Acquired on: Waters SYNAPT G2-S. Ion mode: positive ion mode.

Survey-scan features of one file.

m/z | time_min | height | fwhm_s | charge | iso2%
209.048 | 3.35 | 9.2e2 | 4 | - | -
355.170 | 3.35 | 8.9e2 | 5 | - | -
423.159 | 3.35 | 8.5e2 | 5 | - | -
243.030 | 3.35 | 7.8e2 | 3 | - | -
1132.115 | 3.35 | 7.4e2 | 5 | 3 | -
443.144 | 3.35 | 7.2e2 | 3 | - | -
347.050 | 3.35 | 6.3e2 | 4 | - | -
309.059 | 3.35 | 5.1e2 | 5 | - | -
139.007 | 3.35 | 4.7e2 | 4 | - | -
273.091 | 3.35 | 4.3e2 | 7 | - | -
339.176 | 3.35 | 4.2e2 | 6 | - | -
239.125 | 3.35 | 4.1e2 | 6 | - | -
217.102 | 3.35 | 4.0e2 | 15 | - | -
259.076 | 3.36 | 3.7e3 | 6 | - | -
365.121 | 3.36 | 3.4e3 | 4 | - | -
360.165 | 3.36 | 2.5e3 | 3 | 1 | -
307.117 | 3.36 | 2.2e3 | 5 | - | -
195.120 | 3.36 | 1.8e3 | 6 | - | -
161.060 | 3.36 | 1.6e3 | 4 | - | -
389.102 | 3.36 | 1.2e3 | 3 | - | -
242.083 | 3.36 | 1.1e3 | 5 | - | -
185.076 | 3.36 | 9.5e2 | 5 | - | -
319.056 | 3.36 | 7.4e2 | 5 | - | -
311.183 | 3.36 | 7.2e2 | 4 | - | -
287.093 | 3.36 | 6.9e2 | 8 | - | -
167.106 | 3.36 | 6.1e2 | 7 | - | -
271.096 | 3.36 | 5.2e2 | 6 | - | -
179.106 | 3.36 | 3.8e2 | 10 | - | -
829.181 | 3.36 | 3.8e2 | 10 | - | -
261.121 | 3.38 | 7.2e3 | 4 | - | -
197.129 | 3.38 | 5.4e3 | 4 | - | -
399.195 | 3.38 | 1.6e3 | 5 | - | -
221.129 | 3.38 | 1.1e3 | 4 | - | -
227.126 | 3.38 | 1.1e3 | 4 | - | -
251.126 | 3.38 | 9.5e2 | 5 | - | -
859.191 | 3.38 | 9.2e2 | 7 | - | -
289.107 | 3.38 | 6.1e2 | 5 | - | -
345.151 | 3.38 | 5.6e2 | 6 | - | -
193.122 | 3.38 | 5.0e2 | 17 | - | -
233.118 | 3.38 | 4.8e2 | 25 | - | -
